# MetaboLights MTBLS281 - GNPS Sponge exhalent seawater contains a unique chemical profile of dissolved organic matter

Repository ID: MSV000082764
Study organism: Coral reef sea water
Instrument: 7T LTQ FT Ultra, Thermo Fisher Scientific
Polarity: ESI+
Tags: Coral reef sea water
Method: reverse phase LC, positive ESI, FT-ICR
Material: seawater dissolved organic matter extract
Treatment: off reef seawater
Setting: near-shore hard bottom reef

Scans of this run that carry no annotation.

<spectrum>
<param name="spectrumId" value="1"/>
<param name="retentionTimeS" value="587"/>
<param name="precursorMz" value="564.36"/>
<Mz>555.3304 547.1652 546.1973 532.1398 529.1663 528.3031 521.2394 520.2319 519.2715 518.1566 505.1831 503.2000 502.1854 482.0527</Mz>
<int>6 34 100 5 4 14 5 16 6 5 5 49 7 5</int>
</spectrum>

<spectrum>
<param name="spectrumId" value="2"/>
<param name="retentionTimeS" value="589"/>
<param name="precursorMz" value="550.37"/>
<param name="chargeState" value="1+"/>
<Mz>540.8837 533.1685 532.1628 518.1943 515.0641 514.1114 507.2070 506.2450 505.1812 504.2172 503.1877 490.1334 489.2118 488.2326</Mz>
<int>12 35 86 5 9 11 6 17 42 100 6 4 5 5</int>
</spectrum>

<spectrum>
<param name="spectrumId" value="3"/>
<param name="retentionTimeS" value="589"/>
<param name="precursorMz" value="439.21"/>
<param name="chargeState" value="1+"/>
<Mz>422.0903 421.1553 420.2755 410.1530 409.1654 408.1154 403.0786 395.2196 394.2024 378.1553 377.1889 376.1693 332.1960 218.1035</Mz>
<int>54 100 61 41 22 42 22 25 18 45 29 51 23 50</int>
</spectrum>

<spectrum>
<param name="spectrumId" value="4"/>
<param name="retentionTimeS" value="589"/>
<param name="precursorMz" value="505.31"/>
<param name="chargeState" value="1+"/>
<Mz>495.9213 488.1604 487.1969 486.5582 475.2946 473.0120 469.2267 462.2454 461.1638 460.1630 459.2483 444.1678 443.2261 433.4841</Mz>
<int>11 39 100 6 5 5 10 8 24 9 5 5 11 5</int>
</spectrum>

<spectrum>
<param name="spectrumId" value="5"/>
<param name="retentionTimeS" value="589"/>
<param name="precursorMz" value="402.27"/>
<Mz>393.1907 385.0971 384.1931 370.0633 367.0863 366.1355 359.1019 358.1655 357.1626 356.0698 342.2327 340.3006 300.2184 298.2227</Mz>
<int>6 73 100 7 10 14 6 25 7 16 5 15 6 11</int>
</spectrum>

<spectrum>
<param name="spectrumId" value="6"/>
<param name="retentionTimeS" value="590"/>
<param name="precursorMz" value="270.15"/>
<Mz>252.1102 242.1486 238.0619 234.0712 226.0372 224.0911 210.1492 208.1510 202.0367 198.0925 196.1341 184.1868 170.0766 158.1708</Mz>
<int>95 18 5 38 25 48 35 9 14 9 5 10 100 5</int>
</spectrum>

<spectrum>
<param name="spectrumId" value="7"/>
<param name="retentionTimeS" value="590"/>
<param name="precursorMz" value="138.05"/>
<Mz>128.1541 120.8877 119.9931 111.0731 109.8830 96.9889 95.9974 95.1203 93.0095 83.8742 81.9564 69.9624 68.9987</Mz>
<int>8 26 81 9 47 51 100 2 6 4 12 3 8</int>
</spectrum>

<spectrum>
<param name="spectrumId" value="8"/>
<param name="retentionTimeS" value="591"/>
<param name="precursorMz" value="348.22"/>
<Mz>348.2179 331.1423 330.2030 329.2407 320.0956 316.2725 312.1199 304.2135 303.1860 302.1584 286.1891 248.1289 220.1666 215.1729</Mz>
<int>16 19 100 11 9 9 14 14 8 21 6 13 8 5</int>
</spectrum>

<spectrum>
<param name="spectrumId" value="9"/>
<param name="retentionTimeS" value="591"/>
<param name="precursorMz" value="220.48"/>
<Mz>203.0324 201.9836 193.1551 192.0217 191.1034 179.0724 178.0822 177.0050 176.0323 174.9861 174.0135 161.0270 147.9610 147.0830</Mz>
<int>54 100 9 16 5 7 13 10 6 8 22 7 12 5</int>
</spectrum>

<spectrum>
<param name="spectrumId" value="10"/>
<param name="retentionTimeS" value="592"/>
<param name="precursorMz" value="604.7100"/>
<Mz>595.4921 587.1865 586.2417 577.2896 574.3458 569.1983 568.3113 567.8011 561.1511 560.2666 559.3342 550.2693 543.3365 542.1846</Mz>
<int>10 100 92 6 7 22 8 6 11 19 6 7 6 9</int>
</spectrum>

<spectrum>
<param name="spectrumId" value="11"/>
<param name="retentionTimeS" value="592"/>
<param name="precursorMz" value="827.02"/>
<Mz>809.2110 808.4706 807.9650 796.1808 791.1243 790.1287 783.2814 782.3347 772.1854 763.8619 747.1008 746.2668 644.4023 597.2197</Mz>
<int>100 68 47 14 17 18 32 25 7 10 9 15 7 7</int>
</spectrum>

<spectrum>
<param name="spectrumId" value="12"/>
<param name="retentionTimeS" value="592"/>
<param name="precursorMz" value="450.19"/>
<Mz>440.7379 433.2252 432.2425 431.1985 419.0999 415.1236 414.1212 406.1834 405.1066 404.1747 396.2304 390.1934 388.1142 312.1488</Mz>
<int>6 20 100 22 5 6 17 17 9 9 5 8 6 7</int>
</spectrum>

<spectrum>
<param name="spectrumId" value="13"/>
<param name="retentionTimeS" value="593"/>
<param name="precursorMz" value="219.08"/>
<Mz>219.0792 202.0331 200.9659 200.0486 190.9977 176.9277 174.0648 173.0470 162.0664 148.0726 147.0077</Mz>
<int>79 2 27 4 4 4 3 3 2 4 100</int>
</spectrum>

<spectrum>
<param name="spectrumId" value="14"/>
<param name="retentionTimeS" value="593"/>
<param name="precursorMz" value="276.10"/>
<Mz>259.0476 258.0744 257.1439 248.1902 234.1607 232.0435 231.1163 230.0600 220.0323 218.1068 216.0352 202.1243 190.0760 187.0411</Mz>
<int>7 100 9 9 10 21 6 11 15 6 10 8 7 8</int>
</spectrum>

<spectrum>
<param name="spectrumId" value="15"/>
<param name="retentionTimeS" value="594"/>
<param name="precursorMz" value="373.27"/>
<Mz>356.1208 355.1413 354.2402 346.1646 337.1101 330.2061 329.0865 328.2030 327.0623 326.2153 188.0829 186.0861 156.0094 138.0231</Mz>
<int>15 26 9 2 3 4 5 2 3 2 100 3 13 9</int>
</spectrum>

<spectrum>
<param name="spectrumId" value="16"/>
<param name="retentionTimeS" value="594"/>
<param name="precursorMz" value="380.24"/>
<Mz>363.1582 362.1695 348.1262 344.2248 336.1870 335.2199 334.0567 320.1914 318.2500 210.2376 192.1712 180.1156 174.0983 162.0616</Mz>
<int>12 100 5 13 10 5 13 7 6 23 5 63 9 11</int>
</spectrum>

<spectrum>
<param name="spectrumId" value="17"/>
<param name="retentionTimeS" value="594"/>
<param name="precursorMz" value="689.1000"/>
<Mz>679.6335 672.3292 671.2369 670.3585 669.8199 657.3964 653.1990 652.2664 645.3729 644.1690 635.1021 627.2807 626.3668 561.2632</Mz>
<int>10 8 69 100 6 9 22 17 11 24 7 13 6 5</int>
</spectrum>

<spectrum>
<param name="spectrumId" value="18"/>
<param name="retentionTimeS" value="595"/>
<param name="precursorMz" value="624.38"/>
<Mz>615.4468 614.7266 607.1319 606.1786 602.6677 596.3997 592.1962 589.1577 588.1569 586.0854 580.3337 578.1755 570.9790 562.2684</Mz>
<int>4 4 27 100 7 5 4 15 15 4 16 7 29 9</int>
</spectrum>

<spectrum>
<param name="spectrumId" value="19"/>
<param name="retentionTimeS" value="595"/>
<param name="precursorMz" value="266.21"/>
<Mz>249.0977 248.0530 237.9826 230.1355 222.0936 220.1282 210.0434 206.0387 202.0390 192.1142 191.0300 178.1473 166.1937 150.0765</Mz>
<int>7 100 6 6 15 21 4 15 4 43 5 7 3 7</int>
</spectrum>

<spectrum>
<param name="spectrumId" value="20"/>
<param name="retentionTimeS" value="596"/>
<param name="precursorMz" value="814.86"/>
<Mz>797.2832 796.6940 796.1312 787.1502 783.9493 779.0273 778.1333 771.3304 770.1638 769.0098 756.7983 753.3807 752.5287 707.0216</Mz>
<int>24 16 100 8 8 10 25 6 34 7 6 6 10 6</int>
</spectrum>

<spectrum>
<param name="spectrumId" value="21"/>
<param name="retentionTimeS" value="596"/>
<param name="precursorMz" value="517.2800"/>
<Mz>508.4709 500.1623 499.1076 498.3311 484.9565 482.2728 481.1394 474.2615 473.1723 471.1964 456.3442 437.2243 435.1672 429.2189</Mz>
<int>9 32 100 6 7 6 6 5 14 8 5 5 6 7</int>
</spectrum>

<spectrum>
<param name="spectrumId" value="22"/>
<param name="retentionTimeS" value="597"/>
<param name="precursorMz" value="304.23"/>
<Mz>287.0690 286.0814 276.1640 262.2422 261.1229 260.1136 259.1017 258.0597 244.2110 230.1009 205.0676 204.1462 148.0494 140.0012</Mz>
<int>15 60 4 4 5 14 5 15 4 5 20 100 4 4</int>
</spectrum>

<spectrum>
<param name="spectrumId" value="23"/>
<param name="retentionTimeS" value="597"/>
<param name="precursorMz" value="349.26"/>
<Mz>343.3437 340.9038 340.3700 332.0734 331.1725 303.1055 285.2673 276.8725 216.1570 215.1508</Mz>
<int>2 12 100 4 16 2 3 10 4 32</int>
</spectrum>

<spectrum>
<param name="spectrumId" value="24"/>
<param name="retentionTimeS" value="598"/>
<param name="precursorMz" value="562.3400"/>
<Mz>553.2583 552.5604 545.1270 544.1971 543.3665 530.2244 527.1755 526.2018 525.2589 519.3486 518.2131 517.2858 516.1809 500.2626</Mz>
<int>7 9 54 100 13 10 10 22 6 7 21 20 7 9</int>
</spectrum>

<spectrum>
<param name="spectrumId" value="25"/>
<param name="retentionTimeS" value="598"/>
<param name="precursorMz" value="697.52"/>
<Mz>687.8002 680.2259 679.3721 665.0429 662.2115 661.3376 653.1815 633.2820 569.4001 471.3567 453.3948 435.2951 337.3234 210.0416</Mz>
<int>5 23 100 6 6 11 11 4 7 14 11 7 4 4</int>
</spectrum>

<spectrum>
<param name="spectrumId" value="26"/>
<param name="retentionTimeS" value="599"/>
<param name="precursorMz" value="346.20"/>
<Mz>329.1206 328.1651 327.3722 311.0577 310.1234 302.1807 301.1646 300.1666 286.1837 284.2362 260.2441 204.1665 186.1537 147.9957</Mz>
<int>14 100 9 5 8 36 11 54 5 5 5 6 7 12</int>
</spectrum>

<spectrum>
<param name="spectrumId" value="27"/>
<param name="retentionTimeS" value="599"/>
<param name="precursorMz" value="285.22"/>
<Mz>268.1682 267.1272 257.0845 256.0634 253.1436 248.9264 242.9681 242.1450 241.1149 240.0671 239.1061 226.2214 225.1906 224.1716</Mz>
<int>6 67 5 3 3 2 4 3 4 3 10 2 2 100</int>
</spectrum>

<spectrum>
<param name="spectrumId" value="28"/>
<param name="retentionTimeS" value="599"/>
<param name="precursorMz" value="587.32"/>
<Mz>578.2908 577.6602 570.2146 569.1448 568.4026 560.0008 551.9689 551.0256 544.1435 543.0501 542.1078 524.9636 499.2192 305.1734</Mz>
<int>7 10 40 100 22 7 9 10 8 25 7 11 9 7</int>
</spectrum>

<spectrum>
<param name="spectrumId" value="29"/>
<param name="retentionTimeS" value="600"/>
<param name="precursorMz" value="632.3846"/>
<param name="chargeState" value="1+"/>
<Mz>615.1371 614.2165 607.4958 601.2578 600.0541 596.1579 589.1451 588.1637 587.2075 586.0861 570.2661 552.0671 499.2215 349.0099</Mz>
<int>27 49 3 3 4 12 7 14 100 5 5 4 5 3</int>
</spectrum>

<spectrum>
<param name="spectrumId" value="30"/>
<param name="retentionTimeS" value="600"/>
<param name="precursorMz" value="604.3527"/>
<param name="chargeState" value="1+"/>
<Mz>596.5637 588.2798 587.2010 577.2831 574.5103 570.0000 569.0515 562.4475 561.1771 560.2560 544.9708 543.1075 541.2877 505.1768</Mz>
<int>3 100 94 3 2 7 9 3 11 6 3 6 3 3</int>
</spectrum>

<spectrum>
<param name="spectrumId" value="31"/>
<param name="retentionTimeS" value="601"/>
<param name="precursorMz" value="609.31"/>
<Mz>599.7529 593.0588 592.2217 591.2131 590.5175 577.1760 574.1985 573.2695 566.2154 565.2526 564.2889 563.2896 555.2008 547.0781</Mz>
<int>7 5 33 100 24 10 7 13 7 26 5 12 8 6</int>
</spectrum>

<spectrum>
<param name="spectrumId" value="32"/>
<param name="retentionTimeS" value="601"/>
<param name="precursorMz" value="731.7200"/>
<Mz>721.5377 714.2083 713.1530 700.7488 695.3885 688.2939 687.2934 686.5318 677.2278 669.3341 659.4006 657.0773 656.0307 609.9764</Mz>
<int>6 77 100 14 12 16 22 10 6 13 7 8 10 7</int>
</spectrum>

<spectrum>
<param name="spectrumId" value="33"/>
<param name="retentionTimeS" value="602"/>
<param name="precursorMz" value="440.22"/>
<Mz>423.1830 422.1936 421.3170 411.2288 410.1949 404.1966 396.1989 379.1900 378.2283 348.1167 334.1779 276.0742 220.1509 178.1914</Mz>
<int>17 61 9 13 47 8 17 25 100 7 27 7 43 8</int>
</spectrum>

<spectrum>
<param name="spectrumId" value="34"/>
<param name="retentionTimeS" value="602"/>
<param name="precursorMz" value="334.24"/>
<Mz>317.1926 316.1269 306.1484 299.0964 298.0693 290.1317 289.0927 288.0943 276.1625 274.1440 272.2752 270.1587 261.9457 260.1581</Mz>
<int>18 100 6 8 9 22 6 18 5 9 10 6 10 26</int>
</spectrum>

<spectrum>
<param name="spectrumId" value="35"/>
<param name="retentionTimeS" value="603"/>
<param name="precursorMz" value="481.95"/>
<Mz>465.1929 464.1934 463.2285 450.0359 446.2167 445.2162 438.2680 437.2161 436.1848 435.1064 422.1851 421.1946 420.2839 419.1796</Mz>
<int>8 100 95 9 21 14 15 14 10 8 7 13 5 9</int>
</spectrum>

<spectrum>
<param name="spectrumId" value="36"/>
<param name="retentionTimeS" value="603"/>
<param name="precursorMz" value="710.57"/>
<Mz>700.9717 693.5446 692.9645 692.1078 679.4469 678.0282 675.0692 674.1333 666.3144 656.3574 648.2316 582.4995 564.2436 547.2267</Mz>
<int>29 17 70 100 9 15 21 14 41 9 17 10 8 29</int>
</spectrum>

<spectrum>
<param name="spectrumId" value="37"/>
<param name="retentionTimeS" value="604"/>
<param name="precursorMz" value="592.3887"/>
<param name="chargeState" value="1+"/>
<Mz>575.0981 574.1927 557.1811 556.3580 548.2366 547.1918 530.2941 503.0251 459.1908 397.1317 308.9842 265.1799 221.0611 177.0812</Mz>
<int>16 32 4 5 5 100 3 4 4 3 4 4 3 4</int>
</spectrum>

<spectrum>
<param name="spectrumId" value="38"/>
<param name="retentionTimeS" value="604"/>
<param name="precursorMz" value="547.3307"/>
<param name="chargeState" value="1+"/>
<Mz>530.2247 529.1584 528.3400 511.1154 503.2015 459.0957 415.0966 397.1053 371.1241 353.0078 309.2305 265.0312 220.9400 177.0024</Mz>
<int>46 100 18 16 54 36 17 19 16 16 23 22 26 31</int>
</spectrum>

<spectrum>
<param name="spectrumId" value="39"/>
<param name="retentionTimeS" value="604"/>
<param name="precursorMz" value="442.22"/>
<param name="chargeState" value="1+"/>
<Mz>424.2262 423.2246 413.2451 412.2773 411.2517 398.1949 381.2237 380.2163 379.2031 335.2947 334.1801 221.1440 220.1753 178.0969</Mz>
<int>50 15 14 59 33 14 22 100 47 15 26 18 42 13</int>
</spectrum>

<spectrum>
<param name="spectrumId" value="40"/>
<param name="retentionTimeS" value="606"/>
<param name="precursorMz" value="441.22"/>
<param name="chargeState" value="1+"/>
<Mz>424.1024 423.1915 422.2244 412.1667 411.2169 410.1796 380.1986 379.1751 378.1051 334.2451 221.1230 220.0951 178.0727 176.0965</Mz>
<int>14 26 21 28 24 58 56 41 100 35 11 52 14 15</int>
</spectrum>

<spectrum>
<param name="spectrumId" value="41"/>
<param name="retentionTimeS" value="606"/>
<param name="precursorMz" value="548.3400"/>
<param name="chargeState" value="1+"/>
<Mz>531.1279 530.1208 529.0993 504.2547 503.1709 459.2138 441.1032 415.1634 397.1317 353.0353 309.0338 265.0974 221.0129 176.9817</Mz>
<int>77 100 26 34 65 56 18 20 18 31 45 39 44 53</int>
</spectrum>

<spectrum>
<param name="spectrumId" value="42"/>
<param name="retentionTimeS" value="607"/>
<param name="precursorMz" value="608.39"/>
<Mz>599.3642 598.8253 591.1935 590.1447 580.9263 576.0110 573.1122 572.1441 565.0591 564.2499 562.9807 547.2331 546.0797 528.2789</Mz>
<int>6 8 34 100 4 3 11 10 5 22 4 66 4 5</int>
</spectrum>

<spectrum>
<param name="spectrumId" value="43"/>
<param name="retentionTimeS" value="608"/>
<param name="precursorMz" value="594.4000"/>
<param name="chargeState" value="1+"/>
<Mz>584.9220 577.1494 576.1204 572.0228 562.0924 559.1871 558.1345 550.2942 549.2094 548.2219 547.2092 532.1461 514.1027 266.0273</Mz>
<int>6 30 58 4 5 5 11 11 46 100 11 6 7 4</int>
</spectrum>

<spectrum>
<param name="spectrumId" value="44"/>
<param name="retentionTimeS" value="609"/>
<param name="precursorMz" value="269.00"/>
<Mz>251.0441 250.1158 237.0310 232.9584 231.9577 227.1040 225.0741 223.0274 210.1935 195.0789 180.0829 140.9984 123.0201 95.0680</Mz>
<int>61 35 6 10 5 6 8 12 5 6 9 100 16 5</int>
</spectrum>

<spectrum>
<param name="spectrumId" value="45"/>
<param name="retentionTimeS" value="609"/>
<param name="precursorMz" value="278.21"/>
<Mz>261.1049 260.0889 250.1630 249.2373 243.2663 236.1431 235.1743 234.2770 233.2930 232.1133 218.0426 215.1288 201.1050 147.1860</Mz>
<int>20 100 6 5 5 7 5 11 6 19 12 5 5 7</int>
</spectrum>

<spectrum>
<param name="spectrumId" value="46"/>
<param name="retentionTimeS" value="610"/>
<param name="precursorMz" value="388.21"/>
<Mz>370.9972 370.1516 360.2947 352.2047 346.1896 344.1294 342.1771 326.1908 271.0999 258.1969 190.0388 183.0476 181.1614 158.9883</Mz>
<int>10 74 18 9 11 100 11 10 43 44 24 8 6 18</int>
</spectrum>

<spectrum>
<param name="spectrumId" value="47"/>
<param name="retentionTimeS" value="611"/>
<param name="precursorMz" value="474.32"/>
<Mz>464.8670 457.1016 456.1545 455.2714 447.2248 438.9362 438.1548 431.2739 430.2272 429.1445 428.2697 412.1219 371.2003 246.1535</Mz>
<int>9 42 100 19 9 7 13 8 22 47 12 9 16 7</int>
</spectrum>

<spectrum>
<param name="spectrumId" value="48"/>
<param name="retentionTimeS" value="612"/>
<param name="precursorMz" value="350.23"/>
<Mz>340.9595 333.1139 332.1489 331.2527 322.0387 315.1397 314.1878 306.2479 305.0779 304.2499 292.3074 290.1536 166.0483 124.9879</Mz>
<int>6 22 100 5 4 4 11 16 13 17 3 7 4 5</int>
</spectrum>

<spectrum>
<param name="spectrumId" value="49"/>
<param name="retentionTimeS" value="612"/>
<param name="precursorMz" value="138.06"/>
<Mz>121.0714 119.9268 110.9149 109.9812 95.9874 94.8679 82.9171 68.9744</Mz>
<int>12 62 2 42 100 2 2 7</int>
</spectrum>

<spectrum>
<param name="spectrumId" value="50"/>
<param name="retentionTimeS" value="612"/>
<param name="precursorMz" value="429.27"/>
<Mz>419.7121 412.1483 411.2006 394.1765 392.9565 386.3303 385.1634 384.1994 383.1255 368.1422 367.2700 349.2302 341.2047 147.0821</Mz>
<int>9 41 100 8 20 12 23 8 19 8 8 9 8 9</int>
</spectrum>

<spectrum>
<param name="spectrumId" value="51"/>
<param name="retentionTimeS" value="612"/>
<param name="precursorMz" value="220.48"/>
<Mz>205.0373 203.0889 202.0483 193.1972 192.1242 178.9774 177.9608 177.0795 176.1247 175.0134 174.0410 164.1588 161.0326 160.1432</Mz>
<int>5 81 100 11 19 12 15 12 9 12 13 8 5 4</int>
</spectrum>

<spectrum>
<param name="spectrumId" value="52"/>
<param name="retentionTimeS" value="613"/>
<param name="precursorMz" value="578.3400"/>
<Mz>561.1649 560.2208 559.4504 546.1480 543.1288 542.2113 535.0811 534.1063 533.2585 516.2298 455.0446 367.0321</Mz>
<int>100 36 8 2 12 4 3 8 3 4 3 2</int>
</spectrum>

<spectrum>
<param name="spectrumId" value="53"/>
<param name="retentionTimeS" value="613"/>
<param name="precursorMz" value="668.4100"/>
<Mz>658.8556 656.0710 651.3137 650.2906 649.3138 632.7957 632.0984 625.0461 624.2477 622.2571 615.0309 606.2125 597.1775 527.0446</Mz>
<int>8 6 29 100 5 5 19 11 21 7 56 7 6 10</int>
</spectrum>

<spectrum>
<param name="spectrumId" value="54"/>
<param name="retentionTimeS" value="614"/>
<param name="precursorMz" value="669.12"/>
<Mz>659.2647 651.2357 650.2898 634.0357 633.0452 625.1663 624.2790 616.2128 615.1203 607.2405 606.3878 509.1812 438.9694 265.0461</Mz>
<int>7 100 98 7 17 24 12 12 78 7 8 8 9 7</int>
</spectrum>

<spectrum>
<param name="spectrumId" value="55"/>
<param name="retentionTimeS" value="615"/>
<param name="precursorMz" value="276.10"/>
<Mz>259.1532 258.0652 257.1010 248.0307 243.9544 240.1470 239.1307 232.0963 231.1222 230.1606 215.9911 188.2186 175.1221 162.0933</Mz>
<int>6 100 16 16 13 5 5 9 7 13 9 8 8 5</int>
</spectrum>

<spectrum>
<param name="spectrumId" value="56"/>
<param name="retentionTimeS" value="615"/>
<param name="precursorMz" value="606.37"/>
<Mz>597.4776 590.2126 589.2006 588.2190 587.4327 571.0873 570.2438 563.3042 562.1754 561.2108 544.1453 543.1253 460.0167 234.9454</Mz>
<int>17 9 49 100 11 12 13 8 24 52 11 10 7 9</int>
</spectrum>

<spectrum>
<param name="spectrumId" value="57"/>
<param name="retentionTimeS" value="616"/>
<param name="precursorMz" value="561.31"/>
<Mz>552.4540 551.5795 544.2250 543.2046 542.2925 526.1614 525.1599 524.3297 517.2979 516.4507 515.1859 501.3786 499.1549 452.8688</Mz>
<int>10 10 49 100 25 14 13 12 18 17 11 6 6 7</int>
</spectrum>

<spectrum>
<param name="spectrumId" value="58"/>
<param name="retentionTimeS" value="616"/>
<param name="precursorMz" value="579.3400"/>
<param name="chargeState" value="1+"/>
<Mz>562.1506 561.1288 560.3636 549.1725 544.1554 543.1074 535.2466 517.9382 517.0532 516.1447</Mz>
<int>56 100 3 2 8 13 9 3 4 3</int>
</spectrum>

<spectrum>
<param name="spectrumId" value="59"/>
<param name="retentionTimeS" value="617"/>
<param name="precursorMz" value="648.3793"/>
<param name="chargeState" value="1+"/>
<Mz>638.6609 631.2050 630.3202 612.1578 604.2689 586.0966</Mz>
<int>3 100 18 4 5 3</int>
</spectrum>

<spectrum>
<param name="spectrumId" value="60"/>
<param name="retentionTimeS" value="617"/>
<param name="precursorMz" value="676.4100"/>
<Mz>666.8802 659.1138 658.1082 654.7328 644.9718 640.4660 639.5603 632.6385 631.9808 631.2095 622.5398 615.0229 614.2188 393.2087</Mz>
<int>10 25 100 6 9 13 5 5 11 96 10 6 6 6</int>
</spectrum>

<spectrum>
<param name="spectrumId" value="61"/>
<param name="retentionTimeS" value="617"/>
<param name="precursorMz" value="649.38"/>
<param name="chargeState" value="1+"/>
<Mz>639.7481 632.1617 631.1397 617.2266 614.1275 613.0723 610.9194 606.1953 605.2819 587.2935 577.1606 525.2299</Mz>
<int>8 100 83 3 3 8 4 3 9 4 2 2</int>
</spectrum>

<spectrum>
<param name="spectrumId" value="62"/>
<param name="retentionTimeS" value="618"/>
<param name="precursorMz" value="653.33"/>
<Mz>644.5803 643.8663 636.1671 635.2428 634.7091 630.9247 618.2026 617.2903 610.2414 609.1965 608.3403 607.0573 599.1747 590.8533</Mz>
<int>15 14 39 100 78 9 8 31 12 28 14 18 10 19</int>
</spectrum>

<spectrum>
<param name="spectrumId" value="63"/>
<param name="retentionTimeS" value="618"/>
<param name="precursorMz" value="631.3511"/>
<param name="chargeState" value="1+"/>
<Mz>622.2029 614.1849 613.1804 595.1993 588.2811 587.2516 570.2805 569.1613 555.0019 543.2419 393.1436 349.1545 331.2165 261.0872</Mz>
<int>11 29 100 18 8 30 7 7 5 11 6 6 5 5</int>
</spectrum>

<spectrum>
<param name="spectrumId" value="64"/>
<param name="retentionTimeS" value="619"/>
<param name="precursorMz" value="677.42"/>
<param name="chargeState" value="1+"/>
<Mz>668.6736 668.0381 660.0892 659.1821 658.1884 645.2055 641.0399 638.7568 632.9828 632.2195 631.1741 615.3921 587.4517 543.0876</Mz>
<int>6 7 28 86 5 7 12 5 6 35 100 5 5 7</int>
</spectrum>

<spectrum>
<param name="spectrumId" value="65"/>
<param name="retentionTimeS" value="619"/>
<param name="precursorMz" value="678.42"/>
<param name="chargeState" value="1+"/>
<Mz>668.8915 662.3314 661.1985 660.2197 646.1824 643.2393 642.1755 641.5463 634.2756 633.1072 632.0797 616.3395 554.3243 544.1615</Mz>
<int>9 4 26 100 4 5 15 9 15 13 34 10 5 4</int>
</spectrum>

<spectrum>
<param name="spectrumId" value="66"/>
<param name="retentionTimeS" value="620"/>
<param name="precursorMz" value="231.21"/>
<Mz>214.1478 213.1136 170.0727</Mz>
<int>31 7 100</int>
</spectrum>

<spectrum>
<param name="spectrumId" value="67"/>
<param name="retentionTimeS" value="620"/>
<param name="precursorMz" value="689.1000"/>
<Mz>679.8627 672.2810 671.1277 670.2547 657.1284 653.2299 652.2661 645.2306 644.3452 643.1180 627.1269 625.8425 600.2848 424.2460</Mz>
<int>7 8 100 98 4 16 21 23 14 9 7 6 4 6</int>
</spectrum>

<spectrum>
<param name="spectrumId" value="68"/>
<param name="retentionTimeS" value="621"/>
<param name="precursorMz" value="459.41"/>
<Mz>450.4575 442.1307 441.1621 427.0657 424.2123 423.1414 416.1752 415.1693 414.0556 413.1549 398.2960 397.0861 370.1513 312.3585</Mz>
<int>6 56 100 4 9 18 13 14 5 4 4 10 4 4</int>
</spectrum>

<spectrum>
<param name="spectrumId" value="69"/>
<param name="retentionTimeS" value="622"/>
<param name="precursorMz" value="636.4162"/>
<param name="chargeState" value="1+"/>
<Mz>626.7944 619.1248 618.1385 604.1512 600.2399 592.0561 591.2023 574.1555 547.4838 546.9656 503.2279 353.0605 309.1607 220.9767</Mz>
<int>3 10 29 2 4 6 100 4 3 3 4 3 4 3</int>
</spectrum>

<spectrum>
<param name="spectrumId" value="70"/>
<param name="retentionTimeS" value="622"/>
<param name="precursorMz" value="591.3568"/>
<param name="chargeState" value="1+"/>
<Mz>574.2471 573.1806 572.2596 555.1538 547.1738 503.1463 485.1222 459.1472 441.0898 353.0940 309.0071 265.0355 220.9612 177.0078</Mz>
<int>32 100 21 16 53 29 16 16 16 21 29 30 24 32</int>
</spectrum>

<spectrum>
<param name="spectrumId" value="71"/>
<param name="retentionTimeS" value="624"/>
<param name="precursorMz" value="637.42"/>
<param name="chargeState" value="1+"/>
<Mz>620.2480 619.2811 618.7571 593.1284 592.1905 591.2257 590.6853 548.3156 547.1477 503.2011 397.0820 352.9968 309.0779 265.0504</Mz>
<int>3 14 3 3 47 100 3 3 4 6 3 4 4 3</int>
</spectrum>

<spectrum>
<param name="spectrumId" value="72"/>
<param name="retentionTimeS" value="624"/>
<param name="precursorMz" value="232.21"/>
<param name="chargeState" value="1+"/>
<Mz>215.0998 214.0957 200.0856 174.0259 171.0883 170.1077</Mz>
<int>36 13 9 18 100 23</int>
</spectrum>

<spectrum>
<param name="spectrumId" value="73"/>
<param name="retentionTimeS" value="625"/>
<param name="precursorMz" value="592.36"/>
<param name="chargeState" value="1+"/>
<Mz>575.1612 574.2119 573.3330 548.2170 547.2526 529.1774 503.1988 485.1571 397.1395 353.1125 309.0042 264.9963 221.0245 176.9876</Mz>
<int>100 92 21 35 66 22 50 19 26 35 40 37 44 48</int>
</spectrum>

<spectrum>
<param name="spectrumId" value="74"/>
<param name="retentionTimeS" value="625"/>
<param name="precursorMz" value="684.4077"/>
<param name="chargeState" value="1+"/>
<Mz>667.1434 666.3483 665.3561 648.2127 640.3118 570.2660 553.2354 487.1700 454.2156 227.0691</Mz>
<int>6 100 4 5 11 48 3 3 15 17</int>
</spectrum>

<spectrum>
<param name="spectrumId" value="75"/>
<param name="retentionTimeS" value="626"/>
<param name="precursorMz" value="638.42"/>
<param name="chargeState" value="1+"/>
<Mz>628.9612 621.1638 620.6135 620.0655 606.2537 602.1521 595.1993 594.2394 593.2632 592.1995 591.3429 576.0745 566.8749 504.2135</Mz>
<int>18 26 27 63 14 13 9 16 76 100 8 6 6 8</int>
</spectrum>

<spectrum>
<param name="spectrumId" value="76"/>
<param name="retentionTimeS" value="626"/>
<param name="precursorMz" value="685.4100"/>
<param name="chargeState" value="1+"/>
<Mz>668.3145 667.3085 666.3470 649.3618 648.4195 641.3800 640.4185 571.2172 570.1918 553.1459 487.3208 455.4360 454.2864 227.1103</Mz>
<int>4 67 100 3 4 6 6 21 56 5 5 5 18 17</int>
</spectrum>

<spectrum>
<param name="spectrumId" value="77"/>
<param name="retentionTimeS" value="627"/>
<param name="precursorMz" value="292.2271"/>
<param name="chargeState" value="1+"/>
<Mz>275.1608 274.1507 248.1435 246.1474 166.1427 124.0278</Mz>
<int>3 19 5 3 100 3</int>
</spectrum>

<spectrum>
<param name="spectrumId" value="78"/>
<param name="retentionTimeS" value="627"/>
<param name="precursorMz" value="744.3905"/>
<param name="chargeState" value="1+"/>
<Mz>735.2265 727.2443 726.1527 708.3535 700.3168 682.2380 611.2792 583.3370 512.2153 443.3211 415.1132 387.1727 330.1304 302.1339</Mz>
<int>26 42 100 23 24 17 65 10 17 9 84 74 80 41</int>
</spectrum>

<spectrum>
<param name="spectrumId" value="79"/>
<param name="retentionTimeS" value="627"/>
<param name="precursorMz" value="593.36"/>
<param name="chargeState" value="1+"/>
<Mz>584.0580 576.1799 575.1905 574.1549 558.2631 557.3475 550.1806 549.4029 548.8729 548.1296 547.1508 532.2543 531.2138 466.4176</Mz>
<int>10 48 100 9 11 9 9 23 6 14 8 9 6 6</int>
</spectrum>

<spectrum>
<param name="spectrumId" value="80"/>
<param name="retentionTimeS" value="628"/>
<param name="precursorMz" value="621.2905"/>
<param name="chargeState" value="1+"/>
<Mz>612.2794 604.1673 603.2426 602.2884 585.1730 577.2668 560.2800 559.2412 500.2329 426.2134 305.0221 304.0518 258.9472 245.2118</Mz>
<int>7 29 100 9 16 11 10 16 13 38 9 12 9 6</int>
</spectrum>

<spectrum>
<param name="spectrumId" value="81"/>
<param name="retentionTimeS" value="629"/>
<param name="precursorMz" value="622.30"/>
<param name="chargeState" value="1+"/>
<Mz>613.0109 605.2465 604.2541 603.2610 587.1318 586.1650 579.1954 578.2288 560.2795 427.2957 426.1743 318.0667 305.1114 245.0816</Mz>
<int>12 81 100 23 11 17 6 16 19 10 22 7 8 6</int>
</spectrum>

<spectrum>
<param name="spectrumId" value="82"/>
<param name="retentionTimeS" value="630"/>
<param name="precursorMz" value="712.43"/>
<Mz>703.7432 703.0524 695.1566 694.1304 677.2286 676.2238 668.1441 667.3748 659.1194 650.0781 641.1709 614.5474 596.6082 570.3428</Mz>
<int>6 15 42 100 8 19 32 10 41 16 7 5 5 13</int>
</spectrum>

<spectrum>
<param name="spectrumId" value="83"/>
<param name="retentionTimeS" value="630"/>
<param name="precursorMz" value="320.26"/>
<Mz>303.1479 302.0393 284.1822 276.2218 275.0330 274.1845 260.1552 258.0899 192.1659 189.0674 149.1452 123.9438 120.9968 111.9548</Mz>
<int>17 100 6 25 7 26 7 7 9 6 8 5 11 6</int>
</spectrum>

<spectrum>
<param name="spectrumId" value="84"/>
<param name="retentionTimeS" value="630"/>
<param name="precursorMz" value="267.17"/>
<Mz>250.1250 249.0692 239.0690 238.2030 231.0991 223.1819 222.1009 221.1432 207.1014 206.1049 183.1824 168.1905 166.1192 126.9374</Mz>
<int>5 100 5 2 5 4 2 19 3 7 2 3 5 75</int>
</spectrum>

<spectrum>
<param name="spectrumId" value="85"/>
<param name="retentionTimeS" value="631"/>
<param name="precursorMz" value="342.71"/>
<Mz>333.6991 326.1096 325.1030 324.0748 306.9742 306.1223 299.1320 298.1211 297.1700 296.1764 283.2505 282.2261 261.1808 176.0487</Mz>
<int>14 8 100 96 14 12 19 15 21 14 10 13 9 14</int>
</spectrum>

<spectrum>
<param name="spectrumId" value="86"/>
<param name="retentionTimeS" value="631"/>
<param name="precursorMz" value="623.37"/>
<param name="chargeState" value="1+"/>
<Mz>613.9870 606.2275 605.1575 604.4009 588.2081 587.1879 580.3315 579.2709 577.1500 569.0510 562.2454 561.1552 495.5184 279.0913</Mz>
<int>9 91 100 8 8 14 6 15 5 5 6 6 4 5</int>
</spectrum>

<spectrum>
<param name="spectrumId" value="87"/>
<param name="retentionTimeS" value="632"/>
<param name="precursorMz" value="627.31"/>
<Mz>617.9758 610.1334 609.1685 608.2529 592.2371 591.1570 584.2578 583.1961 582.2779 570.2700 569.2666 565.2729 539.9196 525.4644</Mz>
<int>4 8 37 4 3 5 3 8 3 23 100 4 2 3</int>
</spectrum>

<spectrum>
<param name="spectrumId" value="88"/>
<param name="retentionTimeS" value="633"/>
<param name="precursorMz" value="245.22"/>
<Mz>228.1356 227.0125 160.0606 128.0354</Mz>
<int>100 12 30 8</int>
</spectrum>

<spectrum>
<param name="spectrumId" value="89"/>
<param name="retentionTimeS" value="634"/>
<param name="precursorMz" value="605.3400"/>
<Mz>596.2672 588.2116 587.1468 586.5032 573.2102 570.2110 569.4010 562.3159 561.2390 545.2596 544.0558 543.1789 529.2960 471.2517</Mz>
<int>7 32 100 16 6 11 10 9 20 6 7 7 6 5</int>
</spectrum>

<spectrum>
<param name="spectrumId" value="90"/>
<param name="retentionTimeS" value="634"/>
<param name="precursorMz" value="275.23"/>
<Mz>258.1820 257.0908 247.1929 245.1855 239.1672 233.1631 232.0127 231.1218 230.1887 229.0270 216.1790 215.1547 160.0761 128.0670</Mz>
<int>18 58 4 2 3 3 3 7 4 7 3 3 100 26</int>
</spectrum>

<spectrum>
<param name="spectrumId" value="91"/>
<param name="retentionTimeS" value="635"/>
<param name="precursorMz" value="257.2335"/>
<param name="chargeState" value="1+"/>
<Mz>240.1743 239.0509 215.1241 214.0685 198.1320 197.1681 115.0050 113.9943</Mz>
<int>100 5 5 2 13 19 4 3</int>
</spectrum>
